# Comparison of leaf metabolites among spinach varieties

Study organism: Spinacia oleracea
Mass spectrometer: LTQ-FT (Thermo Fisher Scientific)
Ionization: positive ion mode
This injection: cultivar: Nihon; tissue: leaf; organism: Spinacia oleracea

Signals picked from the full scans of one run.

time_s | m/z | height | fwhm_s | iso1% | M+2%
1598 | 266.233 | 3.6e4 | 21 | - | -
1600 | 1029.262 | 4.5e4 | 23 | - | -
1600 | 1110.570 | 1.8e4 | 18 | - | -
1600 | 1235.111 | 1.7e4 | 16 | - | -
1600 | 381.035 | 1.5e4 | 63 | - | -
1600 | 810.433 | 9.9e3 | 16 | - | -
1602 | 1110.281 | 1.2e4 | 25 | - | -
1604 | 224.185 | 2.2e4 | 18 | - | -
1606 | 1110.425 | 2.7e4 | 16 | - | -
1606 | 1029.095 | 2.3e4 | 38 | 152 | -
1606 | 541.281 | 1.6e4 | 51 | - | -
1606 | 347.076 | 1.3e4 | 18 | - | -
1610 | 706.635 | 3.5e4 | 10 | - | -
1610 | 533.712 | 3.4e4 | 9 | - | -
1610 | 987.390 | 2.1e4 | 11 | 84 | -
1610 | 143.118 | 1.4e4 | 11 | - | -
1610 | 378.042 | 8.2e3 | 22 | - | -
1612 | 266.232 | 5.1e4 | 24 | - | -
1612 | 825.372 | 2.8e4 | 10 | 33 | -
1616 | 839.370 | 3.7e4 | 13 | - | -
1618 | 142.097 | 3.8e4 | 23 | - | -
1619 | 377.041 | 4.7e4 | 59 | - | -
1619 | 249.206 | 1.7e4 | 35 | - | -
1619 | 394.325 | 1.6e4 | 17 | - | -
1622 | 800.109 | 1.4e4 | 13 | - | -
1622 | 173.698 | 1.3e4 | 8 | - | -
1624 | 260.550 | 4.9e4 | 11 | - | -
1624 | 260.548 | 4.7e4 | 11 | 47 | -
1624 | 173.699 | 2.7e4 | 11 | - | -
1624 | 521.423 | 7.0e3 | 22 | - | -
1625 | 236.184 | 3.6e4 | 16 | - | -
1625 | 540.066 | 3.2e4 | 13 | - | -
1625 | 224.185 | 1.7e4 | 25 | - | -
1625 | 520.592 | 1.6e4 | 13 | - | -
1625 | 198.185 | 1.6e4 | 18 | - | -
1625 | 143.118 | 1.3e4 | 34 | - | -
1627 | 142.097 | 3.2e4 | 9 | - | -
1627 | 1129.365 | 2.1e4 | 20 | - | -
1629 | 235.182 | 2.4e4 | 11 | - | -
1633 | 347.076 | 1.1e4 | 108 | - | -
1635 | 776.998 | 2.9e4 | 40 | - | -
1635 | 612.207 | 1.9e4 | 35 | - | -
1637 | 376.032 | 2.6e4 | 12 | - | -
1637 | 597.922 | 1.4e4 | 18 | - | -
1639 | 811.409 | 4.0e4 | 12 | 49 | -
1639 | 777.097 | 3.1e4 | 22 | - | -
1639 | 776.897 | 3.1e4 | 7 | - | -
1639 | 777.299 | 2.1e4 | 29 | - | -
1639 | 863.330 | 1.5e4 | 16 | - | -
1641 | 706.635 | 4.4e4 | 29 | - | -
1641 | 706.817 | 3.6e4 | 22 | - | -
1641 | 503.337 | 3.4e4 | 11 | - | -
1641 | 706.362 | 2.8e4 | 14 | - | -
1641 | 971.121 | 2.0e4 | 29 | - | -
1643 | 706.726 | 4.4e4 | 16 | - | -
1643 | 142.097 | 3.5e4 | 22 | - | -
1643 | 376.042 | 1.9e4 | 63 | 31 | -
1643 | 706.908 | 1.7e4 | 25 | - | -
1643 | 143.118 | 1.2e4 | 21 | - | -
1643 | 188.019 | 9.4e3 | 35 | - | -
1645 | 970.870 | 2.0e4 | 16 | - | -
1645 | 224.185 | 1.6e4 | 21 | - | -
1645 | 777.499 | 1.6e4 | 19 | - | -
1647 | 777.198 | 3.1e4 | 27 | - | -
1647 | 647.582 | 2.7e4 | 17 | 84 | -
1647 | 610.211 | 1.3e4 | 23 | - | -
1647 | 504.339 | 8.9e3 | 16 | - | -
1649 | 811.448 | 3.5e4 | 9 | - | -
1649 | 971.247 | 2.2e4 | 18 | - | -
1649 | 971.499 | 2.0e4 | 16 | - | -
1649 | 609.263 | 1.4e4 | 41 | - | -
1651 | 714.471 | 4.4e4 | 31 | - | -
1651 | 647.833 | 3.1e4 | 15 | - | -
1653 | 825.427 | 2.9e4 | 8 | - | -
1653 | 647.666 | 2.6e4 | 21 | - | -
1653 | 591.753 | 2.2e4 | 8 | - | -
1653 | 304.641 | 7.2e3 | 13 | - | -
1655 | 970.995 | 2.8e4 | 29 | - | -
1655 | 863.331 | 1.9e4 | 15 | - | -
1655 | 235.182 | 1.8e4 | 25 | - | -
1655 | 391.284 | 8.3e3 | 13 | - | -
1657 | 714.270 | 4.7e4 | 23 | - | -
1657 | 714.571 | 4.0e4 | 47 | - | -
1657 | 714.069 | 2.0e4 | 11 | - | -
1657 | 198.185 | 1.0e4 | 35 | - | -
1659 | 577.756 | 4.8e4 | 9 | - | -
1659 | 706.361 | 2.9e4 | 15 | - | -
1659 | 649.519 | 2.5e4 | 17 | - | -
1659 | 1020.098 | 1.8e4 | 21 | - | -
1662 | 1020.239 | 2.3e4 | 17 | - | -
1662 | 793.411 | 2.3e4 | 15 | 115 | -
1662 | 607.265 | 1.0e4 | 17 | - | -
1664 | 714.370 | 4.3e4 | 33 | - | -
1664 | 649.428 | 3.3e4 | 17 | - | -
1664 | 793.633 | 3.2e4 | 15 | - | -
1664 | 793.522 | 2.8e4 | 15 | 84 | -
1664 | 892.586 | 2.3e4 | 27 | - | -
1666 | 714.170 | 2.9e4 | 62 | 95 | -
1666 | 892.837 | 2.2e4 | 44 | - | -
1666 | 541.281 | 1.4e4 | 23 | - | -
1666 | 207.159 | 8.1e3 | 17 | - | -
1668 | 892.711 | 3.2e4 | 24 | - | -
1668 | 378.031 | 2.2e4 | 33 | - | -
1668 | 1020.384 | 1.9e4 | 21 | - | -
1668 | 841.387 | 1.8e4 | 12 | - | -
1670 | 505.084 | 4.5e4 | 11 | 38 | -
1670 | 824.362 | 4.0e4 | 11 | - | -
1670 | 411.688 | 2.0e4 | 14 | - | -
1670 | 1004.401 | 1.5e4 | 10 | - | -
1670 | 986.376 | 1.4e4 | 12 | - | -
1670 | 411.677 | 1.4e4 | 14 | - | -
1670 | 1069.382 | 1.2e4 | 10 | - | -
1670 | 382.029 | 8.4e3 | 17 | - | -
1672 | 649.337 | 2.0e4 | 29 | - | -
1672 | 249.206 | 1.9e4 | 53 | - | -
1672 | 823.307 | 1.5e4 | 9 | - | -
1675 | 609.263 | 1.6e4 | 34 | - | -
1677 | 535.123 | 4.7e4 | 14 | 31 | -
1677 | 142.097 | 3.8e4 | 40 | - | -
1677 | 1019.955 | 1.8e4 | 27 | - | -
1677 | 1143.381 | 1.6e4 | 14 | 97 | -
1677 | 394.320 | 1.5e4 | 30 | - | -
1677 | 535.077 | 1.5e4 | 8 | - | -
1679 | 649.611 | 2.8e4 | 56 | - | -
1679 | 649.520 | 2.7e4 | 9 | - | -
1679 | 267.556 | 2.3e4 | 9 | - | -
1679 | 267.550 | 2.2e4 | 9 | - | -
1679 | 267.558 | 1.3e4 | 9 | - | -
1680 | 714.069 | 2.8e4 | 24 | - | -
1680 | 267.551 | 2.6e4 | 9 | - | -
1680 | 143.118 | 1.4e4 | 19 | - | -
1682 | 266.232 | 4.7e4 | 20 | - | -
1682 | 714.770 | 1.7e4 | 16 | - | -
1682 | 609.300 | 7.0e3 | 28 | - | -
1684 | 892.963 | 1.5e4 | 14 | - | -
1684 | 989.427 | 1.0e4 | 20 | - | -
1684 | 535.131 | 9.8e3 | 17 | - | -
1686 | 142.098 | 2.1e4 | 17 | - | -
1686 | 394.329 | 1.5e4 | 20 | - | -
1686 | 971.476 | 1.1e4 | 20 | - | -
1689 | 810.380 | 2.6e4 | 25 | 48 | -
1689 | 649.702 | 2.1e4 | 19 | - | -
1691 | 266.232 | 4.7e4 | 9 | - | -
1691 | 525.714 | 3.0e4 | 20 | - | -
1693 | 971.425 | 3.4e4 | 20 | 44 | -
1693 | 733.379 | 2.1e4 | 15 | - | -
1695 | 988.422 | 2.1e4 | 20 | - | -
1695 | 380.024 | 6.1e3 | 11 | - | -
1697 | 988.502 | 1.1e4 | 21 | - | -
1699 | 266.232 | 5.1e4 | 28 | - | -
1699 | 344.149 | 3.6e4 | 10 | - | -
1699 | 469.353 | 2.6e4 | 29 | - | -
1703 | 1020.097 | 1.6e4 | 23 | - | -
1705 | 142.097 | 3.6e4 | 10 | - | -
1705 | 609.265 | 1.8e4 | 34 | - | -
1705 | 649.792 | 1.3e4 | 18 | - | -
1705 | 188.018 | 6.6e3 | 21 | - | -
1709 | 377.041 | 4.5e4 | 45 | - | -
1709 | 249.206 | 1.7e4 | 54 | - | -
1711 | 793.522 | 2.9e4 | 19 | - | -
1711 | 382.029 | 9.4e3 | 34 | - | -
1713 | 236.184 | 3.4e4 | 37 | - | -
1713 | 892.711 | 1.8e4 | 35 | - | -
1716 | 673.271 | 2.6e4 | 13 | - | -
1716 | 143.118 | 9.8e3 | 19 | - | -
1719 | 1145.534 | 4.4e4 | 13 | 62 | -
1719 | 679.368 | 3.7e4 | 17 | 27 | -
1719 | 503.336 | 2.5e4 | 24 | - | -
1719 | 685.796 | 2.1e4 | 9 | - | -
1721 | 943.489 | 3.8e4 | 9 | - | -
1721 | 649.394 | 3.6e4 | 9 | - | -
1721 | 142.097 | 3.2e4 | 26 | - | -
1725 | 224.185 | 1.9e4 | 68 | - | -
1725 | 188.019 | 9.9e3 | 52 | - | -
1725 | 104.161 | 9.4e3 | 19 | - | -
1728 | 236.182 | 2.0e4 | 12 | - | -
1730 | 376.043 | 1.8e4 | 7 | - | -
1730 | 391.284 | 9.5e3 | 41 | - | -
1733 | 1013.495 | 3.0e4 | 19 | - | -
1733 | 628.265 | 1.9e4 | 13 | - | -
1735 | 377.041 | 4.0e4 | 24 | 15 | -
1735 | 359.076 | 9.3e3 | 77 | - | -
1737 | 839.406 | 1.7e4 | 13 | - | -
1737 | 381.035 | 1.4e4 | 50 | - | -
1739 | 607.129 | 5.0e4 | 9 | 50 | -
1741 | 1002.453 | 1.1e4 | 31 | - | -
1744 | 969.431 | 4.6e4 | 15 | 58 | 20
1744 | 524.706 | 1.3e4 | 13 | - | -
1744 | 986.407 | 8.5e3 | 11 | - | -
1748 | 541.281 | 2.5e4 | 33 | - | -
1748 | 811.918 | 2.5e4 | 91 | - | -
1750 | 266.232 | 3.8e4 | 59 | - | -
1750 | 236.184 | 3.8e4 | 16 | - | -
1750 | 810.933 | 1.2e4 | 17 | 56 | -
1750 | 189.018 | 7.4e3 | 30 | - | -
1750 | 969.383 | 6.5e3 | 15 | - | -
1752 | 377.041 | 4.4e4 | 9 | - | -
1752 | 142.098 | 2.9e4 | 15 | - | -
1752 | 810.899 | 1.6e4 | 15 | - | -
1752 | 1103.700 | 9.2e3 | 26 | - | -
1754 | 376.034 | 3.7e4 | 52 | - | -
1754 | 469.353 | 3.2e4 | 31 | - | -
1757 | 663.373 | 3.5e4 | 11 | - | -
1757 | 953.437 | 3.5e4 | 9 | - | -
1757 | 347.076 | 1.9e4 | 13 | - | -
1757 | 609.263 | 1.6e4 | 27 | - | -
1757 | 610.210 | 1.4e4 | 41 | - | -
1757 | 609.299 | 8.4e3 | 177 | - | -
1760 | 812.419 | 7.7e3 | 31 | - | -
1762 | 143.118 | 1.0e4 | 21 | - | -
1764 | 809.358 | 1.5e4 | 16 | - | -
1766 | 525.714 | 1.9e4 | 15 | - | -
1766 | 553.595 | 6.7e3 | 16 | - | -
1766 | 380.023 | 4.2e3 | 13 | - | -
1773 | 236.184 | 3.5e4 | 20 | - | -
1773 | 679.296 | 1.0e4 | 9 | - | -
1775 | 377.041 | 4.1e4 | 36 | - | -
1775 | 188.019 | 8.4e3 | 20 | - | -
1777 | 551.351 | 9.9e3 | 17 | - | -
1777 | 700.172 | 8.5e3 | 10 | - | -
1777 | 1124.683 | 7.5e3 | 12 | - | -
1780 | 974.532 | 4.0e4 | 8 | - | -
1780 | 143.118 | 1.2e4 | 12 | - | -
1783 | 142.097 | 3.4e4 | 61 | - | -
1785 | 1155.840 | 3.6e4 | 12 | 236 | -
1785 | 188.018 | 7.8e3 | 34 | - | -
1786 | 266.232 | 3.8e4 | 28 | - | -
1786 | 376.042 | 1.7e4 | 9 | - | -
1786 | 540.620 | 6.6e3 | 16 | - | -
1788 | 765.441 | 4.5e4 | 11 | - | -
1788 | 633.399 | 3.4e4 | 8 | - | -
1788 | 927.494 | 3.2e4 | 8 | - | -
1788 | 503.737 | 3.1e4 | 9 | - | -
1790 | 142.097 | 2.8e4 | 19 | - | -
1792 | 382.029 | 1.0e4 | 34 | - | -
1792 | 810.936 | 9.1e3 | 26 | 62 | -
1794 | 1295.607 | 2.9e4 | 9 | - | -
1794 | 1087.740 | 2.2e4 | 25 | - | -
1794 | 932.780 | 2.0e4 | 41 | - | -
1794 | 678.779 | 2.0e4 | 9 | - | -
1794 | 188.019 | 7.7e3 | 17 | - | -
1797 | 609.262 | 1.5e4 | 32 | - | -
1797 | 932.922 | 1.4e4 | 43 | - | -
1799 | 379.038 | 2.7e4 | 15 | - | -
1799 | 235.182 | 1.8e4 | 15 | - | -
1799 | 810.432 | 1.2e4 | 30 | 46 | -
1801 | 932.350 | 2.1e4 | 32 | - | -
1803 | 1123.676 | 1.4e4 | 60 | - | -
1803 | 380.036 | 5.8e3 | 15 | - | -
1805 | 377.041 | 4.0e4 | 20 | - | -
1805 | 266.232 | 3.7e4 | 11 | - | -
1805 | 376.042 | 2.3e4 | 15 | - | -
1805 | 1088.074 | 1.7e4 | 35 | - | -
1807 | 224.185 | 1.7e4 | 20 | - | -
1807 | 609.263 | 1.6e4 | 39 | - | -
1807 | 198.185 | 1.1e4 | 73 | - | -
1810 | 142.097 | 3.0e4 | 17 | - | -
1810 | 1139.652 | 7.0e3 | 13 | - | -
1810 | 189.017 | 4.9e3 | 19 | - | -
1812 | 932.636 | 2.8e4 | 39 | - | -
1812 | 609.263 | 1.8e4 | 40 | - | -
1812 | 249.206 | 1.6e4 | 39 | - | -
1812 | 932.203 | 1.3e4 | 19 | - | -
1812 | 304.641 | 1.1e4 | 175 | - | -
1812 | 553.260 | 9.5e3 | 29 | - | -
1812 | 378.042 | 7.1e3 | 53 | - | -
1812 | 810.448 | 6.6e3 | 56 | - | -
1812 | 540.621 | 6.2e3 | 11 | - | -
1814 | 379.038 | 2.8e4 | 56 | - | -
1814 | 932.493 | 2.4e4 | 39 | - | -
1814 | 470.356 | 1.7e4 | 123 | - | -
1816 | 266.232 | 2.9e4 | 6 | - | -
1816 | 1087.573 | 1.8e4 | 41 | - | -
1816 | 143.118 | 1.4e4 | 56 | - | -
1816 | 188.019 | 9.9e3 | 41 | - | -
1818 | 699.155 | 5.0e4 | 11 | - | -
1818 | 683.160 | 3.6e4 | 8 | 45 | -
1818 | 224.185 | 1.4e4 | 13 | - | -
1818 | 1087.906 | 1.1e4 | 34 | - | -
1820 | 236.184 | 3.3e4 | 24 | - | -
1820 | 469.353 | 3.0e4 | 45 | - | -
1823 | 266.232 | 3.9e4 | 13 | - | -
1827 | 955.452 | 5.0e4 | 21 | 64 | -
1827 | 972.981 | 2.6e4 | 15 | - | -
1827 | 1039.405 | 1.5e4 | 17 | - | -
1827 | 381.035 | 1.3e4 | 63 | - | -
1829 | 517.716 | 4.1e4 | 23 | 50 | -
1829 | 142.097 | 3.1e4 | 19 | - | -
1829 | 1120.727 | 8.7e3 | 19 | - | -
1831 | 972.456 | 2.3e4 | 21 | - | -
1831 | 439.345 | 8.8e3 | 21 | - | -
1831 | 810.949 | 5.7e3 | 24 | - | -
1833 | 810.934 | 9.4e3 | 20 | - | -
1833 | 347.076 | 8.5e3 | 35 | - | -
1836 | 377.041 | 4.2e4 | 30 | - | -
1836 | 795.405 | 1.2e4 | 22 | - | -
1836 | 955.405 | 6.1e3 | 19 | - | -
1838 | 266.232 | 3.6e4 | 15 | - | -
1838 | 1495.719 | 1.6e4 | 31 | - | -
1838 | 793.365 | 1.3e4 | 23 | - | -
1840 | 236.184 | 3.4e4 | 18 | - | -
1840 | 224.185 | 1.5e4 | 21 | - | -
1840 | 972.507 | 1.2e4 | 9 | - | -
1840 | 610.210 | 1.2e4 | 77 | - | -
1844 | 394.334 | 1.2e4 | 23 | - | -
1846 | 1120.727 | 1.3e4 | 36 | - | -
1848 | 142.097 | 3.0e4 | 30 | - | -
1848 | 843.453 | 8.9e3 | 18 | - | -
1848 | 188.018 | 7.5e3 | 71 | - | -
1851 | 377.041 | 4.5e4 | 14 | - | -
1851 | 810.900 | 2.2e4 | 31 | - | -
1851 | 380.036 | 4.4e3 | 15 | - | -
1852 | 266.232 | 4.0e4 | 14 | - | -
1852 | 376.043 | 1.7e4 | 12 | - | -
1852 | 662.317 | 1.4e4 | 19 | - | -
1852 | 661.286 | 1.3e4 | 11 | - | -
1852 | 811.436 | 6.4e3 | 25 | - | -
1854 | 609.261 | 1.9e4 | 56 | 23 | -
1854 | 381.035 | 1.5e4 | 98 | - | -
1854 | 143.118 | 1.0e4 | 19 | - | -
1859 | 807.943 | 1.5e4 | 26 | - | -
1859 | 969.298 | 6.7e3 | 13 | - | -
1861 | 236.184 | 3.4e4 | 17 | - | -
1861 | 266.233 | 3.0e4 | 6 | - | -
1863 | 1013.368 | 8.5e3 | 21 | - | -
1863 | 189.018 | 7.4e3 | 50 | - | -
1863 | 810.448 | 6.4e3 | 17 | - | -
1865 | 379.038 | 3.0e4 | 23 | - | -
1865 | 969.947 | 2.1e4 | 37 | - | -
1865 | 249.206 | 1.6e4 | 48 | - | -
1865 | 280.248 | 1.0e4 | 126 | - | -
1867 | 808.275 | 7.5e3 | 15 | - | -
1869 | 142.097 | 3.1e4 | 11 | - | -
1869 | 808.791 | 8.6e3 | 17 | - | -
1869 | 823.376 | 6.4e3 | 15 | - | -
1869 | 610.268 | 5.4e3 | 13 | - | -
1871 | 380.023 | 8.3e3 | 172 | - | -
1873 | 969.547 | 3.5e4 | 48 | - | -
1873 | 969.145 | 3.1e4 | 43 | - | -
1875 | 142.097 | 3.1e4 | 11 | - | -
1875 | 1013.167 | 1.3e4 | 48 | - | -
1876 | 808.624 | 2.2e4 | 17 | - | -
1876 | 394.334 | 1.2e4 | 11 | - | -
1876 | 391.284 | 1.0e4 | 106 | - | -
1876 | 1139.651 | 6.9e3 | 19 | - | -
1876 | 807.749 | 6.1e3 | 14 | 89 | -
1878 | 969.346 | 4.0e4 | 50 | - | -
1878 | 808.291 | 3.5e4 | 46 | - | -
1878 | 188.020 | 1.1e4 | 12 | - | -
1878 | 812.417 | 7.6e3 | 35 | - | -
1880 | 807.789 | 4.6e4 | 52 | 116 | -
1880 | 810.377 | 2.2e4 | 469 | - | -
1882 | 810.899 | 2.2e4 | 26 | - | -
1882 | 235.177 | 2.2e4 | 148 | - | -
1882 | 376.043 | 1.7e4 | 12 | - | -
1882 | 1012.967 | 1.1e4 | 15 | - | -
1884 | 968.946 | 1.1e4 | 16 | - | -
1886 | 609.264 | 1.9e4 | 58 | - | -
1886 | 969.326 | 9.9e3 | 22 | - | -
1888 | 807.957 | 5.1e4 | 48 | - | -
1888 | 266.232 | 3.0e4 | 8 | - | -
1888 | 844.307 | 1.8e4 | 65 | 104 | -
1890 | 236.184 | 4.0e4 | 37 | - | -
1890 | 142.097 | 3.1e4 | 16 | - | -
1890 | 415.198 | 1.0e4 | 41 | - | -
1890 | 266.228 | 5.3e3 | 18 | - | -
1892 | 540.602 | 6.9e3 | 33 | - | -
1892 | 540.620 | 6.0e3 | 18 | - | -
1894 | 1013.368 | 1.5e4 | 18 | - | -
1894 | 818.912 | 9.7e3 | 14 | - | -
1894 | 810.432 | 9.0e3 | 18 | - | -
1894 | 540.597 | 4.3e3 | 33 | - | -
1896 | 969.746 | 3.3e4 | 25 | - | -
1896 | 844.139 | 2.1e4 | 14 | 105 | -
1896 | 249.206 | 1.4e4 | 38 | - | -
1896 | 1044.962 | 1.2e4 | 39 | - | -
1896 | 379.031 | 6.1e3 | 31 | - | -
1900 | 266.232 | 2.5e4 | 17 | - | -
1900 | 807.622 | 1.7e4 | 8 | - | -
1900 | 1012.968 | 1.6e4 | 28 | - | -
1900 | 394.338 | 7.4e3 | 13 | - | -
1900 | 741.525 | 4.9e3 | 21 | - | -
1902 | 266.232 | 3.9e4 | 59 | - | -
1902 | 844.808 | 1.2e4 | 36 | - | -
1902 | 378.042 | 8.5e3 | 83 | - | -
1904 | 188.019 | 9.4e3 | 72 | - | -
1904 | 304.637 | 4.3e3 | 23 | - | -
1906 | 142.097 | 3.4e4 | 70 | - | -
1906 | 969.700 | 6.2e3 | 11 | - | -
1908 | 553.261 | 9.9e3 | 45 | - | -
1908 | 198.185 | 9.4e3 | 82 | - | -
1910 | 142.097 | 2.1e4 | 15 | - | -
1910 | 551.350 | 1.0e4 | 30 | - | -
1912 | 359.746 | 1.0e4 | 17 | - | -
1913 | 844.141 | 9.1e3 | 20 | - | -
1917 | 810.399 | 2.3e4 | 52 | - | -
1917 | 609.262 | 1.6e4 | 31 | - | -
1917 | 379.030 | 3.7e3 | 18 | - | -
1919 | 236.184 | 3.6e4 | 23 | - | -
1919 | 811.918 | 3.2e4 | 127 | - | -
